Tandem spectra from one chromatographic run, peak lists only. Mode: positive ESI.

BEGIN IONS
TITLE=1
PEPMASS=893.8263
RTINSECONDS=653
59.0628 3
565.5183 2
566.5253 3
577.5231 3
578.5259 5
579.5272 1
580.5325 1
591.5374 7
592.5416 16
593.5492 10
594.5552 16
605.5518 9
606.5568 16
619.5649 4
620.5716 9
858.7151 1
876.8035 1
883.7790 2
893.8359 100
END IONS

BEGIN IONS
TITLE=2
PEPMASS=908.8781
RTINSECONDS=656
59.0623 5
577.5189 25
578.5237 66
579.5244 68
580.5253 9
581.5306 6
604.5365 11
605.5436 33
606.5490 55
607.5558 79
608.5651 100
609.5696 80
610.5731 6
633.5842 17
634.5837 54
635.5876 65
891.8326 10
END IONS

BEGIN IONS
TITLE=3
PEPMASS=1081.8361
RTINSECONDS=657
116.9678 3
195.0361 81
631.5602 3
1081.8347 100
END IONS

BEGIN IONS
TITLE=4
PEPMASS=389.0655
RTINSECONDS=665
116.9682 28
134.9781 4
195.0365 100
371.0544 20
389.0672 7
END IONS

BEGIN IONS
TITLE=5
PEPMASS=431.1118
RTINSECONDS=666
116.9684 15
134.9773 3
195.0367 68
237.0838 100
431.1124 10
END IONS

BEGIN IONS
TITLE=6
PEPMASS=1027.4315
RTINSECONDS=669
225.1961 3
633.9305 15
634.9350 100
635.9394 11
760.0137 11
833.5752 4
902.3405 7
1027.4290 83
END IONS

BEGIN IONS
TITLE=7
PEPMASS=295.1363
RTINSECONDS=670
116.9681 50
134.9785 6
195.0362 91
237.0838 100
295.1361 4
END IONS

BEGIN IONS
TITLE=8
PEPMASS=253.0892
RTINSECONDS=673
59.0627 42
116.9683 73
134.9779 6
195.0363 100
253.0908 14
END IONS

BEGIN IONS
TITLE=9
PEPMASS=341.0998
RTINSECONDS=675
57.0740 1
59.0617 2
81.0714 1
105.0315 1
146.0599 2
152.0656 1
153.0732 2
165.0757 1
171.0575 4
196.0507 1
215.0223 2
217.0181 4
228.0972 2
229.0482 1
247.0500 3
259.0662 24
265.0668 3
280.9411 1
341.1006 100
END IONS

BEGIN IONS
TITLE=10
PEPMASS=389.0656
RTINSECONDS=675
116.9679 27
134.9784 4
195.0362 100
371.0541 20
389.0652 7
END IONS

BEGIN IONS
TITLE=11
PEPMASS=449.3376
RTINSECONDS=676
59.0627 75
60.0454 2
116.9688 13
195.0371 22
196.0428 6
197.0380 6
225.0418 14
254.0865 13
255.1595 10
449.3333 100
END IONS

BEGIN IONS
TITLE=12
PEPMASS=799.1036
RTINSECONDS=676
217.0181 44
411.0462 100
587.0767 4
605.0773 41
799.1053 19
END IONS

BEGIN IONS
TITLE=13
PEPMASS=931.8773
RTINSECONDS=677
59.0622 5
59.0722 1
131.0887 1
550.5016 1
578.5176 1
602.5090 2
603.5237 1
604.5319 2
606.5666 1
630.5486 2
631.5737 1
632.5490 2
632.5740 7
634.5932 2
644.6409 1
657.5798 4
658.5650 2
658.6028 3
931.8733 100
END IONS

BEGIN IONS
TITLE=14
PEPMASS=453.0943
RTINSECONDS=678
217.0159 35
259.0657 100
453.0904 25
END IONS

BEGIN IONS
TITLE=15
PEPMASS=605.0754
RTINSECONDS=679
217.0169 100
411.0450 88
605.0831 14
END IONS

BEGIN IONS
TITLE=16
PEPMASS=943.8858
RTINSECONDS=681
599.4927 9
600.5145 7
602.5239 13
604.5369 11
643.5930 33
644.6077 77
645.6140 53
646.6169 100
647.6321 10
648.6321 15
669.5964 14
669.6307 15
670.6116 49
670.6378 12
671.6198 7
671.6400 10
672.6352 8
926.8087 8
926.8300 7
926.8580 24
926.8864 8
939.8090 10
END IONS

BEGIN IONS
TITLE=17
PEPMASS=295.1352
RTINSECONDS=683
116.9679 49
134.9790 6
195.0361 94
237.0830 100
295.1389 5
END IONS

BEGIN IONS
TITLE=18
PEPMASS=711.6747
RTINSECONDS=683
59.0620 64
369.3592 3
370.3608 15
528.4732 4
694.4991 6
711.6755 100
END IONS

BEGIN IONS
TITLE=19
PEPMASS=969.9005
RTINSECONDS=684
59.0627 6
369.3490 5
370.3489 7
600.4921 8
600.5250 12
602.5279 21
614.5657 8
619.5967 6
620.6075 13
646.6141 8
669.6130 11
670.5840 5
670.6144 53
671.6361 52
672.6385 100
673.6401 16
674.6413 15
696.6214 11
698.6468 7
909.5604 15
952.7164 6
952.8743 94
END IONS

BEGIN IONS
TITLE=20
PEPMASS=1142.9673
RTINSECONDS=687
429.3736 100
445.3683 24
1125.9396 13
END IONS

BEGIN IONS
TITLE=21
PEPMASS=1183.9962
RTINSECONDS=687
429.3726 79
445.3673 25
503.4190 3
1183.9934 100
END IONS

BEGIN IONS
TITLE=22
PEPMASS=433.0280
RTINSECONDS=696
186.9981 7
195.0351 12
196.0387 6
197.0393 5
217.0185 11
237.0816 4
238.0904 6
239.0003 100
239.0926 13
263.0521 6
268.9960 15
314.9805 10
345.0580 5
347.9598 4
372.9428 5
433.0266 43
END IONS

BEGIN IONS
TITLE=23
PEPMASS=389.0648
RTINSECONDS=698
116.9680 27
134.9781 4
195.0365 100
371.0552 21
389.0670 6
END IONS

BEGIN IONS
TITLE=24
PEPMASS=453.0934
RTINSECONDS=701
217.0183 28
259.0650 100
453.0941 27
END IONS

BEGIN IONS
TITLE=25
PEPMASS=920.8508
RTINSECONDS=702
175.1464 2
367.3361 3
369.3504 33
517.4594 3
535.4647 9
537.5193 2
575.5077 4
579.5124 3
619.5938 4
623.5762 60
646.6333 3
647.5676 7
647.6284 26
776.5861 2
780.5479 3
835.6194 2
835.6597 11
903.7234 2
903.8183 8
903.8546 2
917.9310 3
920.8397 100
END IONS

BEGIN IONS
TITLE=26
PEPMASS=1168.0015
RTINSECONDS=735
429.3727 100
445.3674 31
503.4194 4
1167.9977 74
END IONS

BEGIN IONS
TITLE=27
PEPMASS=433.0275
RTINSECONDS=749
116.9688 3
186.9935 5
195.0362 8
197.0396 4
217.0190 13
237.0834 5
238.0855 4
238.9997 100
239.0891 10
269.0001 7
314.9838 3
345.0552 4
433.0269 33
END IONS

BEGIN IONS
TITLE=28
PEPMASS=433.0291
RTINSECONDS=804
186.9953 6
195.0356 9
217.0175 10
237.0831 4
238.0837 3
238.9996 100
239.0881 8
263.0542 3
268.9978 7
314.9876 4
345.0528 6
347.9530 5
372.9431 3
433.0287 40
END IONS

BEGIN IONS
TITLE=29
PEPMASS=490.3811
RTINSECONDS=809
59.0631 5
100.1128 36
116.9675 14
195.0359 51
196.0379 24
237.0829 100
238.0863 81
253.0895 5
295.1383 8
296.1323 12
296.1463 11
393.3158 4
429.9845 8
432.1148 21
455.3307 12
473.2888 14
END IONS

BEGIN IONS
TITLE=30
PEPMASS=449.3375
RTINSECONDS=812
59.0625 79
195.0352 8
238.9999 4
254.9808 5
255.1123 2
388.9898 2
449.3379 100
END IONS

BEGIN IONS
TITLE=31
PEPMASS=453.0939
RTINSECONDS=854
217.0180 32
259.0652 100
453.0935 32
END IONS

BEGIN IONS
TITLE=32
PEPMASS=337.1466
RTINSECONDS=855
59.0625 35
104.9927 3
116.9685 4
186.9952 7
195.0383 6
201.0461 20
216.9475 4
217.0139 4
217.0439 3
237.0809 3
276.9570 4
277.0265 5
279.0939 100
337.1461 36
END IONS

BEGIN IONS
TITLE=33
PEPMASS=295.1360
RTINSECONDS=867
116.9682 51
134.9789 6
195.0362 93
237.0836 100
295.1372 4
END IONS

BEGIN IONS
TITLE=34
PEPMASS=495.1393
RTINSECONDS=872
217.0170 15
238.9989 5
259.0649 100
301.0785 14
301.1404 10
330.9725 3
413.2645 18
495.1400 46
END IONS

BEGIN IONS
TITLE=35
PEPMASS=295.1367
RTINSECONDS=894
116.9679 51
134.9784 6
195.0357 93
237.0831 100
295.1361 4
END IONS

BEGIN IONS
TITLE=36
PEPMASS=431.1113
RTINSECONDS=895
116.9679 17
134.9785 3
195.0358 73
237.0834 100
431.1113 10
END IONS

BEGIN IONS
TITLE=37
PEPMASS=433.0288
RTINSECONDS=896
195.0349 10
196.0405 3
197.0425 4
217.0196 13
237.0851 6
238.0916 3
238.9997 100
239.0876 13
263.0550 4
268.9956 9
314.9841 7
345.0570 6
347.9612 6
372.9329 3
416.2542 3
433.0251 37
END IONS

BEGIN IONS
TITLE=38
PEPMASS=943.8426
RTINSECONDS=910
59.0620 5
943.8433 100
END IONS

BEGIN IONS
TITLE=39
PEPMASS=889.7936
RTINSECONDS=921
59.0624 6
621.4811 3
745.4857 2
804.5468 12
807.5914 2
889.7958 100
END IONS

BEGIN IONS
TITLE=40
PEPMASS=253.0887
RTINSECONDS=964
59.0626 44
116.9681 66
134.9782 6
195.0359 100
253.0894 12
END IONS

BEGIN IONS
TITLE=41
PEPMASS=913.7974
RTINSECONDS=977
59.0626 6
828.5190 1
828.5453 1
828.5677 2
913.7964 100
END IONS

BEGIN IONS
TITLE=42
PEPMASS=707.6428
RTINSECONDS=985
59.0623 34
184.0751 8
707.6418 100
END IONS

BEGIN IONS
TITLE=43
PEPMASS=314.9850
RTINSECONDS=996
59.0620 9
91.0542 8
98.9768 6
105.0306 7
134.9886 7
149.0289 9
149.0596 10
150.9720 6
159.0389 6
194.9619 6
214.9571 9
227.0270 11
232.9826 11
232.9980 9
254.9733 21
255.0034 15
255.0529 13
256.9647 21
274.9770 9
284.9651 6
298.2672 11
314.9869 100
END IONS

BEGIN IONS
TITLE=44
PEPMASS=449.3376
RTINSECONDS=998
59.0624 99
195.0366 7
196.0382 3
238.9990 3
344.9689 4
449.3391 100
END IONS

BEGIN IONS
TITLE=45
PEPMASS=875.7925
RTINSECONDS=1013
59.0631 1
575.5003 9
576.5051 20
577.5179 9
578.5227 13
601.5180 8
602.5219 20
603.5327 2
604.5412 2
858.7382 1
875.7849 100
END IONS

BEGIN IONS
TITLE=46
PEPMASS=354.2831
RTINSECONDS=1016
59.0514 10
87.0446 4
101.0966 3
103.0758 40
104.9914 2
107.9677 2
119.0718 2
146.8752 2
148.8893 2
163.1315 4
175.1332 25
186.9955 3
195.0367 2
232.9824 6
233.9865 6
250.9977 3
268.9984 3
271.9725 5
293.0038 2
294.0081 6
337.2584 2
354.2852 100
END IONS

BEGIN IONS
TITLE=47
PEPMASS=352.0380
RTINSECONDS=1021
59.0621 4
146.8726 19
148.8885 27
232.9200 4
232.9833 100
250.9936 29
292.0213 11
293.0047 79
311.0174 21
352.0428 17
END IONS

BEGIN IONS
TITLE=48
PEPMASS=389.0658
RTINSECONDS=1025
116.9680 27
134.9783 4
195.0359 100
371.0548 20
389.0648 7
END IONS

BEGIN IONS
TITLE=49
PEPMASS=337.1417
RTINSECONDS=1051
59.0623 33
195.0350 6
201.0465 19
216.9482 6
254.9769 3
276.9568 7
277.0281 10
279.0935 100
295.0342 5
337.1454 32
END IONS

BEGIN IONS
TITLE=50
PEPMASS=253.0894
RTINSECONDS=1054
59.0628 43
116.9683 68
134.9788 6
195.0364 100
253.0898 11
END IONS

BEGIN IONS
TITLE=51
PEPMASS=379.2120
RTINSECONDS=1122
98.9755 3
149.0240 8
154.9329 8
172.9436 10
196.9428 10
214.9540 100
216.9498 7
220.9438 3
232.9650 9
256.9651 26
257.0016 11
257.9682 6
258.9620 40
260.9569 4
274.9748 5
275.0133 9
276.9772 6
298.9547 4
318.9557 6
318.9987 13
END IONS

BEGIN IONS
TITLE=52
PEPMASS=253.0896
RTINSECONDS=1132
59.0626 40
116.9680 66
134.9785 5
195.0360 100
253.0888 11
END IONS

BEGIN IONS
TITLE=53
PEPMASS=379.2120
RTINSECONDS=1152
149.0235 13
154.9326 9
172.9436 10
196.9439 9
214.9540 100
216.9555 4
232.9644 11
256.9642 27
257.0001 12
257.9653 5
258.9643 35
274.9733 5
275.0108 10
276.9699 6
318.9540 5
319.0028 9
379.2149 3
END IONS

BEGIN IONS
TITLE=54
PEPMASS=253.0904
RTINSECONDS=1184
59.0623 40
116.9681 62
134.9780 6
195.0363 100
253.0891 10
END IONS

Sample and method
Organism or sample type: Homo sapiens
Study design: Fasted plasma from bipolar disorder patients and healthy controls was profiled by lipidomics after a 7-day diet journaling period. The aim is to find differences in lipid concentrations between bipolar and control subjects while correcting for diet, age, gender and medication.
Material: fasted plasma
Method: positive mode QTOF
Clinical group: healthy control
Data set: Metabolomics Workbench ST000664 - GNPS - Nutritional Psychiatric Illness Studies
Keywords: Metabolomics Workbench, ST000664, MS analysis
Repository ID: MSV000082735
